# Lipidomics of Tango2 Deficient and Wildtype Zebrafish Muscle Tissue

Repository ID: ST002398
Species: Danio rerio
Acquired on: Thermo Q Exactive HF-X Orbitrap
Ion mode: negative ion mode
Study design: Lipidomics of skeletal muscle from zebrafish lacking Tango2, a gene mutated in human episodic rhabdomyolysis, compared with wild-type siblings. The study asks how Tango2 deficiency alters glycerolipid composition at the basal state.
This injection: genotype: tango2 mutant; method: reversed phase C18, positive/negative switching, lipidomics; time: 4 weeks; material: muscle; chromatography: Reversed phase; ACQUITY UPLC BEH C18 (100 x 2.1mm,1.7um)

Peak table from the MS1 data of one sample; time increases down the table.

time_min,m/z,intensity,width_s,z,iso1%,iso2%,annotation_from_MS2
10.71,1590.1721,2.8e7,8,1,97,43,
10.71,1640.1861,3.2e6,6,1,78,-,
10.71,1504.1369,3.1e6,4,1,65,-,
10.71,804.1619,2.8e6,9,-,-,-,
10.73,281.2491,6.3e6,9,1,16,-,
10.73,872.5655,3.9e6,9,-,-,-,
10.73,821.5662,3.7e6,13,1,55,-,
10.73,702.5471,2.3e6,11,-,-,-,
10.75,582.5118,2.3e7,8,1,38,9,
10.75,536.5061,2.2e7,8,1,38,-,
10.75,788.5849,6.0e6,8,1,70,-,
10.75,1508.1110,5.9e6,6,1,104,61,
10.75,728.5630,4.3e6,8,1,40,-,
10.75,572.4830,4.1e6,6,1,43,-,
10.75,795.5518,2.8e6,5,-,-,-,
10.75,1522.1289,2.4e6,13,1,102,-,
10.77,748.5309,6.5e7,8,1,50,-,
10.77,736.5310,1.4e7,8,1,51,10,
10.77,762.5446,1.2e7,8,1,50,-,
10.77,715.5780,9.5e6,6,1,40,-,
10.77,775.6001,8.6e6,6,1,41,-,
10.77,862.6066,2.8e6,15,-,-,-,
10.77,1544.1300,2.7e6,6,1,91,56,
10.79,784.5522,4.2e7,8,1,47,14,
10.79,856.6098,2.9e7,8,1,57,18,PC 38:3; C46H86NO8P [M+HCOO]-
10.79,796.5888,1.3e7,8,1,49,14,
10.79,1534.1257,4.4e6,6,1,85,43,
10.79,1570.1468,4.0e6,8,1,85,51,
10.81,810.5680,4.2e7,8,1,50,16,
10.81,892.6096,4.7e6,6,1,52,-,C50H87NO10P-
10.81,1596.1609,3.3e6,5,-,-,-,
10.81,1642.2005,2.4e6,11,1,86,50,
10.81,826.5998,2.4e6,6,-,-,-,
10.81,847.5853,2.4e6,8,1,52,-,
10.83,830.5944,1.8e8,14,1,48,14,PC 36:2; C44H84NO8P [M+HCOO]-
10.83,770.5729,8.2e7,14,1,49,13,
10.83,1616.1852,7.0e6,14,1,92,50,
10.83,863.5657,4.9e6,8,1,50,-,
10.83,820.5636,3.3e6,8,-,-,-,
10.85,754.5420,5.0e6,19,1,39,-,PE 37:3; C42H78NO8P [M-H]-
10.85,218.8970,2.6e6,11,-,-,-,
10.87,1552.1375,1.3e7,6,1,95,58,
10.87,690.5099,7.3e6,6,1,39,-,PE 32:0; C37H74NO8P [M-H]-
10.87,1578.1630,5.4e6,10,1,84,50,
10.87,1502.1212,4.4e6,8,1,90,-,
10.87,1526.1214,3.9e6,9,1,89,103,
10.87,953.4770,2.4e6,8,1,53,-,
10.89,766.5416,3.7e8,6,1,49,13,
10.89,716.5259,1.0e8,8,1,43,-,PE 34:1; C39H76NO8P [M-H]-
10.89,792.5800,5.5e7,8,1,49,13,
10.89,732.5573,3.3e7,8,1,44,12,
10.89,1534.0880,9.6e6,5,1,102,51,
10.89,1514.1208,8.7e6,5,1,96,76,
10.89,1484.0730,5.0e6,5,1,110,54,
10.89,1510.0884,4.0e6,5,1,89,46,
10.89,724.5308,3.7e6,10,1,45,20,
10.89,1560.1028,3.2e6,5,-,-,-,
10.89,1464.1052,2.9e6,5,1,117,36,
10.89,1604.1863,2.5e6,10,1,90,51,
10.89,836.5867,2.4e6,9,1,70,-,
10.92,864.6158,1.6e7,6,1,53,18,
10.92,1540.1374,1.5e7,6,1,93,43,
10.92,1490.1210,6.8e6,5,1,75,47,
10.92,1566.1674,4.9e6,6,1,83,49,
10.92,840.6137,2.5e6,8,1,54,-,
10.92,1518.1412,2.2e6,5,-,-,-,
10.94,818.5948,1.4e8,15,1,49,16,
10.94,758.5730,6.4e7,15,1,49,14,C42H82NO8P [M-H]-
10.94,1592.1893,4.0e6,8,1,105,60,
10.94,906.6266,3.6e6,9,1,54,-,
10.94,808.5661,2.6e6,14,-,-,-,
10.96,880.6099,3.0e7,6,1,47,23,
10.96,853.6485,4.5e6,6,1,49,-,
10.96,793.6269,3.3e6,5,1,68,-,
10.98,1034.6888,8.4e6,5,1,62,27,
10.98,581.5281,7.1e6,9,1,38,-,
10.98,620.5278,4.7e6,6,1,42,-,
10.98,574.5220,4.2e6,6,1,42,-,
10.98,974.6674,2.3e6,5,1,76,-,
11.00,596.5279,5.5e6,6,1,37,-,
11.00,550.5220,4.5e6,8,1,39,-,
11.00,789.6174,4.2e6,8,1,45,-,
11.00,729.5920,4.1e6,8,1,41,-,
11.00,538.5220,3.6e6,6,1,38,-,
11.00,1534.1254,2.4e6,6,1,95,94,
11.02,774.5467,2.6e8,6,1,51,-,
11.02,1548.1417,7.8e6,8,1,109,58,
11.02,799.5713,5.2e6,6,1,52,53,
11.02,1522.1260,4.8e6,6,1,82,63,
11.02,584.5273,4.4e6,6,1,32,-,
11.02,842.5332,4.1e6,6,1,51,-,
11.02,1519.0951,3.9e6,5,1,66,28,
11.02,826.5612,3.4e6,8,1,43,-,
11.02,797.5917,3.3e6,9,-,-,-,
11.02,686.5149,2.9e6,13,1,40,-,
11.04,742.5417,1.3e8,8,1,44,-,
11.04,750.5469,1.7e7,8,1,43,-,
11.04,762.5459,1.4e7,14,1,56,17,C44H77NO7P-
11.04,1517.1399,6.1e6,8,-,-,-,
11.04,810.5305,3.6e6,20,1,41,30,
11.04,1281.8083,3.4e6,6,1,75,30,
11.07,788.5863,5.5e6,5,-,-,-,
11.07,728.5625,2.8e6,6,1,33,-,C41H80NO7P [M-H]-
11.07,835.5851,2.3e6,14,-,-,-,
11.09,1567.1653,2.7e6,12,-,-,-,
11.13,776.5619,6.5e7,8,1,51,21,
11.15,798.5674,1.0e7,8,-,-,-,
11.15,764.5874,8.5e6,7,1,45,9,
11.15,904.6211,5.4e6,7,1,44,-,
11.15,840.6158,5.2e6,7,1,39,-,
11.15,704.5626,4.7e6,8,1,49,15,
11.15,860.5456,4.6e6,7,1,56,-,
11.15,816.6159,2.5e6,16,1,51,-,
11.17,792.5571,2.0e8,7,1,51,20,PE 40:5; C45H80NO8P [M-H]-
11.17,790.6006,2.5e7,7,1,45,-,
11.17,730.5790,1.3e7,8,1,48,10,
11.17,906.6267,6.4e6,8,1,55,-,
11.17,1586.1201,3.9e6,5,1,104,80,
11.17,1538.1569,3.5e6,7,1,83,-,
11.17,1562.1202,2.3e6,5,1,93,-,
11.20,768.5574,5.4e7,8,1,49,-,PE 38:3; C43H80NO8P [M-H]-
11.20,844.6105,1.1e7,18,1,55,28,PC 37:2; C45H86NO8P [M+HCOO]-
11.20,784.5894,6.2e6,18,1,37,11,
11.20,882.6248,4.4e6,7,-,-,-,
11.22,878.6044,8.6e6,7,1,51,-,
11.22,836.5459,7.6e6,40,1,46,20,
11.22,788.6265,3.3e6,7,-,-,-,
11.24,780.5574,1.4e7,6,1,49,-,
11.24,633.6212,3.8e6,8,1,49,15,
11.26,750.5468,5.6e7,8,1,48,12,C43H78NO7P [M-H]-
11.26,730.5421,2.3e7,14,1,46,-,PE 35:1; C40H78NO8P [M-H]-
11.26,888.6263,8.9e6,6,1,53,22,
11.26,1261.8187,2.2e6,6,1,84,32,
11.28,764.5611,6.0e6,6,1,51,-,C44H80NO7P [M-H]-
11.28,1295.8245,3.2e6,6,1,71,34,
11.30,700.5309,2.0e7,8,1,43,14,C39H76NO7P [M-H]-
11.30,900.6376,3.2e6,7,1,64,-,
11.30,672.5631,2.7e6,6,1,48,-,
11.33,862.6110,6.4e6,10,1,53,26,
11.33,1235.8030,3.5e6,7,1,68,24,
11.35,779.5802,2.5e6,4,-,-,-,
11.35,712.5317,2.3e6,5,1,38,-,
11.37,858.6259,2.4e7,14,1,52,19,PC 38:2; C46H88NO8P [M+HCOO]-
11.37,818.5711,1.3e7,5,1,55,19,
11.37,798.6049,9.6e6,14,1,51,18,C45H86NO8P [M-H]-
11.37,788.5635,5.7e6,7,1,61,-,
11.37,756.5577,5.1e6,17,1,45,-,PE 37:2; C42H80NO8P [M-H]-
11.37,827.6308,2.3e6,8,1,56,-,
11.37,804.6177,2.3e6,7,1,41,-,
11.39,806.5947,8.7e7,7,1,53,13,
11.39,746.5730,4.3e7,7,1,47,15,
11.39,794.5733,1.5e7,7,1,44,15,
11.39,1594.2035,1.0e7,7,1,95,51,
11.39,782.5731,9.8e6,9,1,52,-,
11.39,1646.2347,2.4e6,7,1,120,76,
11.39,218.8915,2.4e6,32,-,-,-,
11.41,832.6102,3.4e8,8,1,49,14,
11.41,772.5886,1.6e8,8,1,47,13,C43H84NO8P [M-H]-
11.41,1620.2195,2.1e7,5,1,99,49,
11.41,726.5466,8.7e6,13,1,49,16,C41H78NO7P [M-H]-
11.41,822.5803,7.2e6,9,1,59,46,
11.41,900.5970,4.3e6,8,1,43,18,
11.41,866.6312,2.6e6,7,1,61,-,
11.44,829.6472,8.8e6,8,1,50,19,SM 40:2;O2; C45H89N2O6P [M+HCOO]-
11.44,769.6253,8.1e6,8,1,57,-,
11.44,849.5999,4.4e6,10,1,50,16,
11.46,838.5991,4.5e6,6,1,55,-,
11.46,884.6395,4.0e6,9,1,52,21,
11.48,1036.7043,4.4e6,8,1,81,21,
11.48,1600.1936,3.8e6,5,1,107,75,
11.50,812.5839,9.3e7,8,1,50,14,
11.50,855.6626,1.8e7,6,1,60,17,SM 42:3;O2; C47H91N2O6P [M+HCOO]-
11.50,795.6410,1.6e7,6,1,54,15,
11.50,803.6301,1.3e7,5,1,40,14,SM 38:1;O2; C43H87N2O6P [M+HCOO]-
11.50,743.6097,1.3e7,6,1,40,16,
11.50,920.6414,3.4e6,6,1,57,-,
11.50,880.5703,2.6e6,6,1,50,-,
11.52,776.5625,4.7e7,6,1,50,-,C45H80NO7P [M-H]-
11.52,610.5432,9.3e6,6,1,41,9,
11.52,564.5376,8.1e6,6,1,36,9,
11.52,892.6205,4.2e6,6,1,74,-,
11.52,715.5497,2.8e6,20,-,-,-,
11.52,600.5144,2.4e6,5,1,44,40,
11.54,802.6441,8.0e6,8,-,-,-,
11.57,1062.7204,6.4e7,7,1,67,27,C63H101NO10P-
11.57,1002.6990,1.9e7,7,1,67,21,
11.57,770.5733,1.1e7,16,1,49,-,PE 38:2; C43H82NO8P [M-H]-
11.57,1052.6916,2.8e6,7,1,83,60,
11.59,718.5413,7.7e6,7,1,47,11,PE 34:0; C39H78NO8P [M-H]-
11.59,794.5733,7.3e6,7,1,51,47,
11.59,1762.2776,3.2e6,5,1,123,84,
11.61,744.5573,1.5e8,8,1,47,12,
11.61,820.6120,8.8e6,15,-,-,-,
11.61,812.5451,5.1e6,8,1,48,14,
11.61,760.5881,4.4e6,8,1,46,17,C42H84NO8P [M-H]-
11.61,1490.1221,3.3e6,5,1,94,48,
11.63,876.6258,4.7e6,7,1,48,-,
11.66,714.5466,6.3e6,20,-,-,-,C40H78NO7P [M-H]-
11.66,867.6622,5.1e6,7,1,62,-,
11.66,807.6412,4.6e6,7,1,50,-,
